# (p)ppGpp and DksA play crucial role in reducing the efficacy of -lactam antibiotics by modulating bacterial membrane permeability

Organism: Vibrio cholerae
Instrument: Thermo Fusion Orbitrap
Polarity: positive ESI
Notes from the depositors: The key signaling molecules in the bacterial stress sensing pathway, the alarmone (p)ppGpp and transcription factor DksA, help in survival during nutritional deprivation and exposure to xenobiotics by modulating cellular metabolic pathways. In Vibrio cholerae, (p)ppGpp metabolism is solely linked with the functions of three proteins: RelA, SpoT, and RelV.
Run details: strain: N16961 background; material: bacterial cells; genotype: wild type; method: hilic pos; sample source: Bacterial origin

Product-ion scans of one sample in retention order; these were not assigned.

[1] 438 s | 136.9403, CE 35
strong (>30%): 81.070 119.036 62.002 72.054

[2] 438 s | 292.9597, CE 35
strong (>30%): 128.954
weak (<5%): 62.982

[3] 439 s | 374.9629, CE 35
strong (>30%): 128.954
medium (5-30%): 292.961

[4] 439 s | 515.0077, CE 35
strong (>30%): 269.000 104.993 186.996
weak (<5%): 351.003 128.954 433.006

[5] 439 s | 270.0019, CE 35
strong (>30%): 104.993 105.996
medium (5-30%): 187.999 186.996
weak (<5%): 62.982

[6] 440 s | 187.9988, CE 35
strong (>30%): 104.993 105.996

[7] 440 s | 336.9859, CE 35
strong (>30%): 104.993 186.996
medium (5-30%): 172.980 90.977 254.984
weak (<5%): 268.999

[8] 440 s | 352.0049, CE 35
strong (>30%): 104.993 186.996 187.999
medium (5-30%): 105.996 270.003 268.999

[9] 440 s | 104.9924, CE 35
strong (>30%): 64.016 104.993 70.329 74.314 57.730 83.178 53.718 53.342

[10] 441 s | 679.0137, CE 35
strong (>30%): 269.000 186.996 104.993 433.006
medium (5-30%): 351.003 515.010
weak (<5%): 128.954

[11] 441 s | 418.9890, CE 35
strong (>30%): 104.993 186.996
medium (5-30%): 268.999 254.984 172.980 90.977

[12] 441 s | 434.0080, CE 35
strong (>30%): 104.993 186.996
medium (5-30%): 187.999 268.999 270.003 105.996
weak (<5%): 128.954

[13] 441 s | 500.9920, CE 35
strong (>30%): 104.993 268.999 186.996 254.984
medium (5-30%): 172.980 90.977
weak (<5%): 128.954

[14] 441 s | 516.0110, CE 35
strong (>30%): 104.993 268.999 186.996 270.003
medium (5-30%): 128.954 187.999 105.996 292.961
weak (<5%): 351.002

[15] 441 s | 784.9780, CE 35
strong (>30%): 128.954 292.961
medium (5-30%): 456.967 374.964 538.971 104.993 186.996
weak (<5%): 268.999 316.922 620.974

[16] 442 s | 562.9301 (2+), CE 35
strong (>30%): 316.922 128.954 234.918 398.925
medium (5-30%): 480.928 340.883 422.886 104.993 292.960
weak (<5%): 504.891 186.996 268.999 446.848

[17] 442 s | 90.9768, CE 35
strong (>30%): 62.982 86.467 67.254 57.402 71.896

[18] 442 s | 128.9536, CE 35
strong (>30%): 128.954 62.982
medium (5-30%): 61.974

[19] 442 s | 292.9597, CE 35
strong (>30%): 128.954
weak (<5%): 62.982

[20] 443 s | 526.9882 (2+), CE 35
strong (>30%): 128.954 292.961 104.993 186.996 268.999
medium (5-30%): 538.971 456.967 374.964 620.974
weak (<5%): 316.922 293.964 433.006 234.918 702.977 270.003

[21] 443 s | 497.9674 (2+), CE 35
strong (>30%): 128.954 292.961
medium (5-30%): 316.922 104.993 186.996 234.918 398.925 268.999 480.929 374.964 456.967 562.932
weak (<5%): 538.970 250.950

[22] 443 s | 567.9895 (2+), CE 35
strong (>30%): 128.954 292.961 104.993 186.996 268.999
medium (5-30%): 538.971 374.964 456.967 620.974 702.977
weak (<5%): 316.922 433.006 293.964 187.999 270.003 539.975

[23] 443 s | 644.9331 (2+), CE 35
strong (>30%): 316.922 234.918 128.954 398.925 480.929
medium (5-30%): 562.932
weak (<5%): 104.993 422.886 186.996 504.889 292.960 446.847 340.883 269.000

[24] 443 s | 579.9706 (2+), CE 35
strong (>30%): 128.954 316.922 186.996 104.993 292.961
medium (5-30%): 268.999 398.925 234.919 480.928 644.935 562.932 538.970 456.967 374.964 620.975
weak (<5%): 726.940 250.950 317.925 293.965

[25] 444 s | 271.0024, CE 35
strong (>30%): 62.982
medium (5-30%): 104.993 144.985 128.954 106.997
weak (<5%): 105.996 189.000 226.989

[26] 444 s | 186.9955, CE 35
strong (>30%): 104.993

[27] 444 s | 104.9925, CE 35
strong (>30%): 64.016 104.993
medium (5-30%): 62.982
weak (<5%): 63.050 57.053

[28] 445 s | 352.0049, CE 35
strong (>30%): 104.993 186.996 187.999
medium (5-30%): 105.996 270.003
weak (<5%): 268.999

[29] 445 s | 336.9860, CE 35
strong (>30%): 104.993 186.996
medium (5-30%): 172.980 90.977 254.984
weak (<5%): 268.999

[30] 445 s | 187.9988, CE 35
strong (>30%): 104.993 105.996

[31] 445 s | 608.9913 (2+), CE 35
strong (>30%): 128.954 292.961 316.922 104.993 186.996
medium (5-30%): 268.999 234.919 380.876 398.926 250.950 466.913 374.965 456.968 538.972 480.929 620.975 332.953 340.883 384.910 302.907
weak (<5%): 482.946 414.956

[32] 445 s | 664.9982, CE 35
strong (>30%): 268.999 104.993 186.996 433.006
medium (5-30%): 418.990 254.984 128.954 351.003 172.980
weak (<5%): 336.987 292.960 144.928 515.009 90.977 340.883 500.993 356.857 149.978

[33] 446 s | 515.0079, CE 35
strong (>30%): 268.999 104.993 186.996
weak (<5%): 128.954 351.003 433.006

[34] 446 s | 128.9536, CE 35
strong (>30%): 128.954 62.982
medium (5-30%): 61.974

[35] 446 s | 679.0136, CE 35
strong (>30%): 268.999 186.996 104.993 433.006
medium (5-30%): 128.954 351.002 515.009
weak (<5%): 292.961

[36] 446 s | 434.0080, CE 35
strong (>30%): 104.993 186.996
medium (5-30%): 187.999 268.999 105.996 270.003 128.954
weak (<5%): 292.961

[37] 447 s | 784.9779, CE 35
strong (>30%): 128.954 292.961
medium (5-30%): 456.967 538.970 374.964 144.928
weak (<5%): 620.975 449.897 377.859 564.682 88.974 436.013 116.121

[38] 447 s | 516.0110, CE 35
strong (>30%): 104.993 268.999 186.996 128.954 270.003
medium (5-30%): 292.960 187.999 105.996 144.928
weak (<5%): 402.011 348.843 480.834 442.979 316.921 408.344 314.933 192.066 314.956 73.877

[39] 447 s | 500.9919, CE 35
strong (>30%): 104.993 268.999 186.996 128.954 332.870 274.911 254.984
medium (5-30%): 356.857 172.980 144.928 234.919 330.723 243.815 414.939 119.959 316.920 480.110 456.805 294.874
weak (<5%): 74.036

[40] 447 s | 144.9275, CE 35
strong (>30%): 144.928 62.982
weak (<5%): 72.045 62.929 78.956 55.983 84.100

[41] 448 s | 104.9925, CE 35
strong (>30%): 64.016
medium (5-30%): 104.993 62.982 96.038 56.947

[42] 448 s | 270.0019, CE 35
strong (>30%): 104.993 105.996
medium (5-30%): 128.954 187.999 186.996 62.982
weak (<5%): 192.992 214.043 250.733

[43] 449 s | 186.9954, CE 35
strong (>30%): 104.993
weak (<5%): 128.954

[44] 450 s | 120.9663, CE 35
strong (>30%): 62.982 80.050 94.774 81.930 62.350 99.319 60.411 55.332 56.555 54.375 93.629

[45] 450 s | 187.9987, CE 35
strong (>30%): 173.535 105.996 104.993 88.283 91.853 181.594
medium (5-30%): 71.799 51.265 59.484 114.503

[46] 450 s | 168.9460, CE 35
strong (>30%): 128.954
medium (5-30%): 62.982 96.045 94.952 158.051 85.055

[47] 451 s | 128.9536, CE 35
strong (>30%): 128.954 62.982
medium (5-30%): 61.974 63.427
weak (<5%): 83.731 70.276 58.169 100.719 62.292 97.392

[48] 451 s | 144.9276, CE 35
strong (>30%): 144.928
medium (5-30%): 90.256 77.491 103.164 81.414 101.562 77.461 50.083 127.234 76.395 58.065 52.447 59.310 51.540 55.823

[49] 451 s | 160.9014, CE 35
strong (>30%): 160.902
medium (5-30%): 78.882 54.910 100.908

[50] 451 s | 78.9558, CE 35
strong (>30%): 63.998 78.956
medium (5-30%): 66.493 73.021 61.628 55.357 53.384 52.399

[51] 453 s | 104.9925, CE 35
strong (>30%): 64.016 64.323 70.448 78.049 53.537 54.849

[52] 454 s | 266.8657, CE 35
strong (>30%): 160.902 144.928
medium (5-30%): 98.984 56.892 150.870 88.966

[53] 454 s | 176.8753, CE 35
strong (>30%): 176.876
medium (5-30%): 150.002 150.010 149.990 110.045 110.870 125.976 152.965 149.982 75.005 86.967 84.088

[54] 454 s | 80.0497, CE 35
strong (>30%): 80.050
weak (<5%): 53.039

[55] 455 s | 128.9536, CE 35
strong (>30%): 128.954 62.982
medium (5-30%): 79.069 64.785 108.480 76.760 81.385 50.117

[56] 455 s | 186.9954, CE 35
strong (>30%): 104.993
medium (5-30%): 88.022 95.004 109.041 65.904

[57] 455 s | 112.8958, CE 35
strong (>30%): 112.896 102.276 56.050 100.638 52.346

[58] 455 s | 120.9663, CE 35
strong (>30%): 80.050 74.633 51.126 52.614 56.804 50.344 69.151 62.393 51.894 100.616 57.248 53.857 50.752 52.269

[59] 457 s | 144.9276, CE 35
strong (>30%): 144.928
medium (5-30%): 83.977 96.916 141.154

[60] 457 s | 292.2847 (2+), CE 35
strong (>30%): 59.050 71.086 85.102 57.070
medium (5-30%): 117.092 135.102 275.260 176.876
weak (<5%): 160.902 141.164 99.117 57.034 112.896 69.070 83.086
